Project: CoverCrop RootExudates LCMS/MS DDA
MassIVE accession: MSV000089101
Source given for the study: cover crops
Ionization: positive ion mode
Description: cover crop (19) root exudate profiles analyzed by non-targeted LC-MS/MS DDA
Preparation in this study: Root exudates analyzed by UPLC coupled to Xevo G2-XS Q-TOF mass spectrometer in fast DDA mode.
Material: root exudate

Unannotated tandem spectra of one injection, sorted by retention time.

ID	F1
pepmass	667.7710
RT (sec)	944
m/z intensidade
361.812 564
362.891 435
499.122 435
627.451 435
637.104 934
645.475 999

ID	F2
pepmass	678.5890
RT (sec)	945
m/z intensidade
173.148 418
177.162 442
226.957 511
275.124 465
291.228 999
357.997 721
377.200 953
393.146 465
403.184 767
408.247 488
425.139 442
507.278 488
634.445 465
638.957 442

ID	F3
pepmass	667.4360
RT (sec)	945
m/z intensidade
439.295 231
498.685 246
525.519 216
568.080 291
588.430 999
613.910 179
635.100 186
648.309 186

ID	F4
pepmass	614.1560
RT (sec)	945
m/z intensidade
89.064 999
148.073 164
281.050 184
283.049 361
308.348 443
343.147 184
356.090 498
357.056 225
357.068 479
358.068 819
359.076 477
360.061 375
400.986 205
419.038 164

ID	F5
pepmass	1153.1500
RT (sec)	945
m/z intensidade
335.220 47
410.743 78
587.542 760
587.568 426
588.553 999
589.565 155
589.578 60
671.472 83
830.537 55
847.617 55
977.988 52
1111.952 49
1112.919 78
1130.745 49

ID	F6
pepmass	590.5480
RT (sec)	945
m/z intensidade
275.120 833
285.143 600
300.920 666
348.045 633
423.091 633
439.205 833
449.168 600
449.219 999
479.027 766
490.155 666

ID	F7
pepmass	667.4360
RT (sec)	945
m/z intensidade
85.064 877
362.837 658
378.072 999
381.752 707
499.067 950

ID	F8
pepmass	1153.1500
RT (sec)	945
m/z intensidade
389.783 40
401.860 57
587.551 999
588.547 457
588.569 480
589.550 84
589.573 84
596.846 44
847.901 47
949.921 123
1063.143 44

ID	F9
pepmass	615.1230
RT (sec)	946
m/z intensidade
101.048 436
151.041 230
209.033 632
221.080 230
223.083 907
293.207 999
330.981 230
344.102 310
356.068 494
357.062 332
358.066 448
359.072 816
439.768 241
604.575 253

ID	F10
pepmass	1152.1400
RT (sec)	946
m/z intensidade
474.351 39
585.627 25
587.463 21
587.547 999
587.574 217
588.557 238
909.841 23
955.366 26

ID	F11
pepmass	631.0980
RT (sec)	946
m/z intensidade
260.115 874
261.259 824
317.660 449
333.397 500
491.671 474
501.407 449
521.393 999
551.008 674
585.524 574
589.548 524
590.386 574
611.416 674

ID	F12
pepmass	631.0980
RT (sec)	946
m/z intensidade
303.102 999
313.749 169
331.289 186
508.966 389
561.424 152
619.913 152

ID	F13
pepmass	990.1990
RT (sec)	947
m/z intensidade
157.120 10
190.930 34
604.666 13
673.727 13
681.689 13
693.535 15
867.831 11
881.966 27
929.844 17
948.498 10
950.631 11
982.587 22
990.184 999

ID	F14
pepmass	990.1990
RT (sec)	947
m/z intensidade
74.921 9
503.447 11
551.636 8
616.179 8
646.204 13
704.807 8
729.224 10
785.955 11
803.992 9
922.811 11
923.397 11
933.505 41
960.242 14
990.186 999

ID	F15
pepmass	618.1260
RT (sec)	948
m/z intensidade
134.088 571
226.081 571
278.911 713
283.291 542
312.987 713
358.268 600
423.027 600
482.961 514
493.182 571
535.601 514
536.977 942
538.361 999

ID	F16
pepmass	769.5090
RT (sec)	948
m/z intensidade
231.978 85
291.221 85
447.054 85
454.654 128
458.110 95
530.859 114
582.875 114
661.355 151
671.467 90
672.820 132
682.760 95
728.977 199
750.521 90
769.506 999

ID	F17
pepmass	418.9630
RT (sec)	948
m/z intensidade
149.013 40
149.022 76
149.031 51
193.020 76
197.921 48
231.059 38
296.941 40
335.226 42
361.199 59
400.973 264
400.991 999
401.989 390
402.008 97
402.957 42

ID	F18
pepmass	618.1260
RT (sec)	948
m/z intensidade
260.958 301
283.270 999
346.992 246
359.071 260
363.064 260
456.012 274
465.569 397
494.933 315
536.970 506
583.334 260
613.611 342

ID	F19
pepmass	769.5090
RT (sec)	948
m/z intensidade
97.069 74
170.079 71
223.040 76
230.131 54
408.303 81
415.215 62
454.955 64
549.361 49
553.855 57
627.166 52
667.457 49
670.969 66
731.491 84
769.503 999

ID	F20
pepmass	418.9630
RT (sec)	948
m/z intensidade
85.103 34
147.003 33
149.024 61
150.021 47
279.123 31
280.268 33
342.206 26
373.197 26
374.106 28
386.940 47
400.986 999
401.986 295
403.066 27

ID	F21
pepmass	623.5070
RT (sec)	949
m/z intensidade
74.102 530
254.258 591
260.092 367
261.090 367
311.284 489
378.462 408
428.180 999
497.778 388
523.200 388
535.958 367
541.943 408
567.349 408
583.288 510
606.714 428

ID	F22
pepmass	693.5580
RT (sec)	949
m/z intensidade
100.113 49
215.160 57
233.107 79
299.002 49
331.211 52
334.049 68
356.078 82
405.195 49
513.036 57
565.349 55
668.788 98
678.185 52
693.563 999

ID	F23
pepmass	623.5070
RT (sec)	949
m/z intensidade
164.920 999
399.132 575
400.989 545
454.948 606
487.334 575
541.948 726
551.151 636
588.359 636
588.566 545

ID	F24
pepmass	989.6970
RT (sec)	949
m/z intensidade
343.721 37
421.290 26
489.323 34
517.381 29
533.695 32
548.024 35
559.322 26
652.320 48
683.442 53
686.955 31
922.503 26
971.023 32
975.641 35
989.704 999

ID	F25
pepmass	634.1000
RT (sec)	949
m/z intensidade
289.132 53
535.010 62
589.325 71
606.329 53
607.354 59
634.109 999

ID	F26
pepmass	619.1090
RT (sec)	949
m/z intensidade
142.938 306
177.120 999
227.950 253
255.229 320
259.123 240
270.318 266
284.264 373
306.143 266
363.245 266
419.094 253
496.770 559
547.530 346
557.320 266
612.898 306

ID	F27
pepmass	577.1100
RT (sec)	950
m/z intensidade
147.074 134
207.039 96
221.064 86
221.088 999
222.085 132
267.004 94
267.016 99
281.050 389
281.063 127
282.051 127
322.312 76
355.069 908
401.002 86
415.042 140

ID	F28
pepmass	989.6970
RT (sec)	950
m/z intensidade
119.094 381
340.962 563
375.223 363
543.380 509
675.152 418
717.462 327
736.534 418
767.178 545
780.558 327
815.253 999
896.938 509
970.653 381

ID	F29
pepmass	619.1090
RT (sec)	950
m/z intensidade
284.257 703
284.277 851
329.066 814
337.101 666
341.259 999
448.947 851
563.377 888
578.453 925

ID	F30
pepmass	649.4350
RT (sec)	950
m/z intensidade
214.114 136
229.057 157
279.994 200
285.152 129
454.087 143
480.184 157
537.446 200
555.609 143
565.248 136
605.866 129
613.572 129
622.474 136
649.428 999

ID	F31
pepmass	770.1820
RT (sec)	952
m/z intensidade
123.935 138
439.253 124
477.791 145
519.984 124
550.899 124
555.362 138
741.487 166
753.894 187
760.232 180
770.174 999

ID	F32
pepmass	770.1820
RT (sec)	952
m/z intensidade
136.056 258
227.134 61
375.293 92
483.372 78
578.424 98
583.876 61
633.426 71
664.174 88
743.518 61
767.480 78
770.190 999

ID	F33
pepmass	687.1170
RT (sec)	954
m/z intensidade
213.026 916
281.249 583
283.257 999
319.150 694
335.220 500
435.240 500
604.988 527
606.430 500
646.765 555
682.732 500

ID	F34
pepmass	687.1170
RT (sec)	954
m/z intensidade
131.072 104
233.922 192
260.121 126
283.276 132
385.062 143
401.150 154
401.225 115
409.328 121
452.146 121
489.158 132
660.362 110
663.713 154
667.792 203
687.114 999

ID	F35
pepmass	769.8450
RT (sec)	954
m/z intensidade
120.085 49
139.115 49
226.957 58
282.109 63
399.344 119
429.018 53
449.853 58
678.319 56
683.405 70
707.451 68
725.221 73
728.959 150
745.540 114
769.843 999

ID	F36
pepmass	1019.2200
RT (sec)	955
m/z intensidade
99.082 64
342.020 52
650.799 55
689.919 70
782.190 96
877.893 55
938.898 58
1001.130 180
1019.220 999

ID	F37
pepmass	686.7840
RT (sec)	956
m/z intensidade
83.089 422
255.022 422
265.977 533
266.990 422
328.993 577
336.839 644
337.175 466
342.023 489
386.770 466
387.993 999
503.025 622
625.421 444
641.749 666
684.441 688

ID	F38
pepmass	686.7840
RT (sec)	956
m/z intensidade
217.141 709
264.796 902
280.093 644
357.148 805
365.136 999
430.268 741
460.957 999
504.323 870
569.917 612
645.417 580
651.808 580
658.390 644
669.646 870
671.512 805

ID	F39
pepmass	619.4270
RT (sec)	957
m/z intensidade
139.147 60
148.992 37
200.131 53
239.143 39
284.267 39
355.335 43
389.103 76
450.910 55
452.973 49
483.333 49
538.958 39
552.175 97
582.019 97
619.431 999

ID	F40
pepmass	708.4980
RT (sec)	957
m/z intensidade
373.274 292
388.037 89
469.255 89
477.325 110
607.404 999
608.412 179
663.439 128
663.462 589
663.585 97
664.458 430
667.512 85
686.802 118
687.118 130
687.135 166

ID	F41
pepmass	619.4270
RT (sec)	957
m/z intensidade
151.096 92
303.115 107
311.309 113
312.295 107
313.295 251
322.185 327
415.252 113
495.342 102
497.335 138
534.133 97
538.967 97
588.502 174
614.189 164
619.419 999

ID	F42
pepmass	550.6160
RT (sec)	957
m/z intensidade
148.013 490
226.961 705
248.078 411
287.159 353
302.034 392
357.154 999
383.180 431
421.126 353
495.269 490

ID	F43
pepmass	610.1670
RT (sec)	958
m/z intensidade
147.072 67
221.085 290
221.098 122
266.994 90
281.054 289
281.286 67
340.335 120
355.068 969
355.083 999
356.072 297
357.318 71
401.014 85
415.033 129
458.248 138

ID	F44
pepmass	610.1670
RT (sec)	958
m/z intensidade
204.182 37
221.082 37
222.085 37
281.054 185
290.219 52
355.074 999
356.073 482
371.113 48
400.990 55
401.988 146
415.039 41
489.046 43
570.377 43
585.032 46

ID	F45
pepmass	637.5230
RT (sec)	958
m/z intensidade
180.198 372
226.957 588
332.908 411
343.125 353
364.759 646
451.293 999
466.247 353
596.453 392
623.341 490

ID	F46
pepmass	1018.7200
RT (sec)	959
m/z intensidade
228.961 47
442.769 61
499.128 41
540.472 59
540.946 45
608.750 56
720.964 45
761.986 59
802.110 72
843.382 47
1018.710 999

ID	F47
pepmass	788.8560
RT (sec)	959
m/z intensidade
223.095 57
243.939 54
358.047 54
493.936 81
569.298 220
703.874 139
704.044 54
705.567 157
711.808 127
744.492 60
761.443 60
788.867 999

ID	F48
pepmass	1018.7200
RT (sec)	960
m/z intensidade
423.900 826
447.921 826
762.551 782
848.593 782
935.895 999
990.596 913

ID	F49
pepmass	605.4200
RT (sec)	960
m/z intensidade
59.049 367
164.923 408
193.083 367
248.097 387
265.124 999
332.202 632
384.935 428
419.024 448
473.889 958
475.145 408
546.336 428
597.343 530

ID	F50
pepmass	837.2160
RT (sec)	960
m/z intensidade
175.003 424
221.097 406
294.963 322
313.033 322
358.063 999
359.071 356
487.285 424
565.585 339
628.463 390
645.626 474
663.101 339
679.463 474
814.930 373
822.401 356

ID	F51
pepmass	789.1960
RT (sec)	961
m/z intensidade
163.025 91
192.002 82
203.113 91
321.231 86
598.343 95
655.092 91
705.448 91
708.995 86
745.865 95
789.202 999

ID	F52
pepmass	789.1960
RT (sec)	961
m/z intensidade
251.185 51
347.223 71
411.162 119
437.776 54
487.315 49
615.126 71
651.306 51
679.443 49
688.946 221
704.972 68
721.476 56
727.495 68
780.499 66
789.207 999

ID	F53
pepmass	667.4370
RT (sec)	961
m/z intensidade
226.951 327
228.112 295
242.078 524
273.156 917
293.210 393
311.304 999
338.036 671
342.013 393
354.017 393
409.115 376
497.214 327
539.338 311
621.880 327
650.420 360

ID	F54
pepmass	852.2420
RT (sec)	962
m/z intensidade
160.881 559
174.120 379
175.031 400
306.241 419
345.092 679
405.028 400
506.227 400
525.353 519
606.390 419
709.739 400
818.885 559
835.048 419
852.243 999

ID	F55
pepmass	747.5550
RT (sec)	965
m/z intensidade
162.994 640
218.922 589
265.812 615
299.002 461
391.206 487
437.276 640
475.302 640
541.234 512
551.500 999
626.917 871
628.814 589
644.059 820
744.781 640
747.547 615

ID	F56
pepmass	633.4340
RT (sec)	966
m/z intensidade
195.123 583
480.254 860
494.506 583
503.378 777
513.062 500
520.950 666
593.333 999
607.358 888

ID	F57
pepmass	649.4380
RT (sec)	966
m/z intensidade
283.168 839
293.126 719
353.147 959
430.189 999
519.161 759
556.243 839
583.244 719
606.416 959

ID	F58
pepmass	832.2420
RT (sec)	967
m/z intensidade
221.088 127
222.088 41
281.053 170
282.051 53
341.022 90
355.074 999
356.065 106
356.079 66
429.099 120
430.090 26
503.112 33
503.126 27
577.133 28
832.240 170

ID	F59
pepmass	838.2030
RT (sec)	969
m/z intensidade
115.110 86
173.160 59
223.080 68
301.215 68
356.083 83
376.302 86
436.008 96
507.112 102
534.324 86
702.130 210
792.540 99
805.199 62
811.607 71
838.205 999

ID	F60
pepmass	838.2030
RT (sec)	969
m/z intensidade
222.087 73
262.937 31
266.853 25
284.051 36
359.065 37
512.421 47
568.363 27
586.567 32
709.458 27
763.020 28
768.562 32
802.007 32
838.203 999

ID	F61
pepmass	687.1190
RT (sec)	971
m/z intensidade
133.098 774
225.881 371
255.118 419
297.281 403
341.170 403
397.914 387
454.711 338
456.899 338
510.764 596
570.866 419
598.043 967
615.509 322
664.475 999
676.650 516

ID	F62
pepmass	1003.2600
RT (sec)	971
m/z intensidade
356.079 6
371.093 6
374.100 6
952.734 7
1003.247 999

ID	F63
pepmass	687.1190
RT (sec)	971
m/z intensidade
237.076 530
334.810 469
391.256 530
463.181 489
501.813 408
506.472 591
531.360 469
573.300 999
619.421 815
626.571 938
635.417 469
646.943 550
650.019 489
665.091 408

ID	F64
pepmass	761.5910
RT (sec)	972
m/z intensidade
100.118 53
118.103 56
285.853 77
353.890 61
417.026 53
583.386 48
596.766 72
631.334 64
646.511 53
658.101 88
680.962 53
689.092 64
761.587 999

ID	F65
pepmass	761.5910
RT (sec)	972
m/z intensidade
214.145 46
280.996 36
389.259 53
393.134 43
432.316 52
437.142 36
441.277 39
458.405 36
470.921 67
506.112 48
715.459 60
735.506 36
741.813 37
761.596 999

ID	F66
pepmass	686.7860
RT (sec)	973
m/z intensidade
271.047 9
333.214 43
374.185 14
385.194 30
389.095 11
410.248 10
411.153 12
496.811 10
507.337 10
548.617 9
614.218 12
650.066 14
660.383 8
686.794 999

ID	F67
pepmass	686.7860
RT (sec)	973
m/z intensidade
371.255 781
387.250 531
435.279 312
490.837 312
510.582 406
535.293 858
568.885 375
615.644 406
634.466 562
642.300 390
643.404 999
651.486 359
658.747 343
670.444 500

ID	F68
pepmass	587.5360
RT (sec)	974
m/z intensidade
138.067 642
217.096 714
283.251 749
283.264 785
289.150 714
295.048 642
325.030 821
326.664 642
385.098 714
394.939 714
460.978 714
531.394 856
547.303 999

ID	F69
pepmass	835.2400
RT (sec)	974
m/z intensidade
221.085 238
282.052 175
282.063 125
283.062 176
355.074 358
356.067 157
356.077 347
357.071 999
358.062 130
358.079 366
429.120 122
579.125 129
610.407 120
835.236 629

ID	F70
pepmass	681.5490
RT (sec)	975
m/z intensidade
157.117 487
276.959 999
340.921 512
417.938 487
445.329 439
511.891 487
602.389 439
640.421 560

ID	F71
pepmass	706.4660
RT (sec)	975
m/z intensidade
101.101 483
311.172 350
503.250 999
518.941 316
617.742 466
638.439 383
660.385 316
671.508 300
679.007 383
687.131 416
698.121 350

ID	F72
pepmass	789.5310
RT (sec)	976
m/z intensidade
234.941 74
248.076 77
311.347 113
363.241 216
397.061 90
405.302 158
432.932 71
504.345 74
687.448 77
694.469 81
704.606 71
708.922 68
728.367 87
789.540 999

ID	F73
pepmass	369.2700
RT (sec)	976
m/z intensidade
121.094 249
125.027 327
139.038 275
173.091 236
193.087 262
196.099 354
207.087 327
207.095 249
229.175 249
246.203 288
285.151 288
294.108 262
327.974 999
328.231 445

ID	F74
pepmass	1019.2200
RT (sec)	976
m/z intensidade
312.365 180
370.685 57
800.260 55
823.537 74
862.094 52
873.679 57
935.183 106
935.578 71
943.610 82
978.025 68
1001.262 55
1019.234 999

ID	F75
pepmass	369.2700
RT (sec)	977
m/z intensidade
107.966 565
184.014 999
189.079 396
201.016 528
217.088 396
226.179 547
263.166 716
268.159 377
301.096 528
323.169 377
324.321 452
328.098 396
336.249 792
353.183 603

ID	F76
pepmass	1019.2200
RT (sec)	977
m/z intensidade
437.201 371
632.195 404
719.428 371
817.136 213
937.944 999
943.977 247
951.891 303
977.988 494
978.926 202
990.012 236

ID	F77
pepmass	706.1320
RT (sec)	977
m/z intensidade
226.974 666
297.039 600
326.942 699
380.750 666
449.372 699
463.357 833
483.992 999
607.402 733
625.059 666
664.527 799
665.485 666
685.948 833
687.456 633

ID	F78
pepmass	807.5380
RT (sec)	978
m/z intensidade
110.102 444
194.083 629
312.268 999
318.392 333
472.295 333
541.157 481
653.677 555
680.478 574
687.797 370
767.951 370
791.776 648
792.537 426

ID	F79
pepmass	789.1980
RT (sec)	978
m/z intensidade
123.124 63
205.023 60
426.315 63
430.993 74
525.858 72
544.967 74
547.345 60
591.789 98
707.008 57
707.962 107
768.266 80
769.847 57
787.470 74
789.205 999

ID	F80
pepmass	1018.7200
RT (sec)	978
m/z intensidade
161.017 27
542.871 27
688.168 32
694.389 33
857.696 27
919.924 39
1018.705 999

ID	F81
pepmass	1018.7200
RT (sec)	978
m/z intensidade
193.006 135
200.955 147
370.297 159
430.226 110
488.314 153
608.181 110
658.216 153
698.045 147
718.654 116
774.632 202
873.157 214
873.381 147
913.148 110
1018.734 999

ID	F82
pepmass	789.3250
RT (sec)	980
m/z intensidade
406.260 333
408.340 351
541.204 491
555.357 614
621.267 614
701.786 614
705.087 315
726.498 999

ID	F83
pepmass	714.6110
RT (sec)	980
m/z intensidade
219.137 345
241.037 363
373.182 363
387.239 999
391.313 599
403.241 436
504.350 545
554.322 345
622.367 345
654.346 363
673.974 436
700.536 890
702.104 400

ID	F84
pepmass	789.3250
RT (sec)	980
m/z intensidade
161.017 183
165.929 269
206.134 165
256.176 235
332.803 999
473.182 156
492.120 252
501.885 165
515.293 165
539.909 252
594.936 174
623.737 356
711.485 183
742.754 200

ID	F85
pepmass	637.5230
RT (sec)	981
m/z intensidade
203.062 899
277.137 949
401.003 899
484.965 999

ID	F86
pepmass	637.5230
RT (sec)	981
m/z intensidade
207.131 206
265.054 232
289.095 155
380.016 189
428.101 172
556.957 155
597.313 197
598.010 180
609.374 163
610.401 180
637.523 999

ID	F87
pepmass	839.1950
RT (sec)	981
m/z intensidade
64.977 16
327.126 48
358.073 17
373.125 12
430.086 14
485.276 12
530.293 14
566.976 21
568.945 12
609.020 15
705.081 26
836.612 17
837.293 14
839.196 999

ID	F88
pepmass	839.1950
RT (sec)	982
m/z intensidade
147.065 11
224.096 17
355.076 12
373.114 20
465.227 11
507.654 29
527.129 12
566.922 15
601.037 13
642.048 13
704.104 12
711.629 25
722.471 13
839.200 999

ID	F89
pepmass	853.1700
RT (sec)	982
m/z intensidade
147.013 39
299.083 23
439.070 23
521.241 30
558.940 32
619.551 32
635.438 28
644.417 28
761.056 30
767.906 24
771.018 35
790.120 24
826.499 27
853.172 999

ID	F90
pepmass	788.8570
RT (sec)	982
m/z intensidade
175.138 333
325.968 416
412.087 316
496.076 533
533.374 433
557.096 349
590.387 399
614.076 450
629.539 316
704.534 349
704.983 349
707.802 999
754.746 450
786.827 383

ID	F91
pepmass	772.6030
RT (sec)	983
m/z intensidade
273.140 799
349.116 719
370.139 839
443.147 719
463.353 959
474.922 799
486.830 999
621.462 719
685.185 959
709.369 959
721.314 959
730.963 839
755.193 719
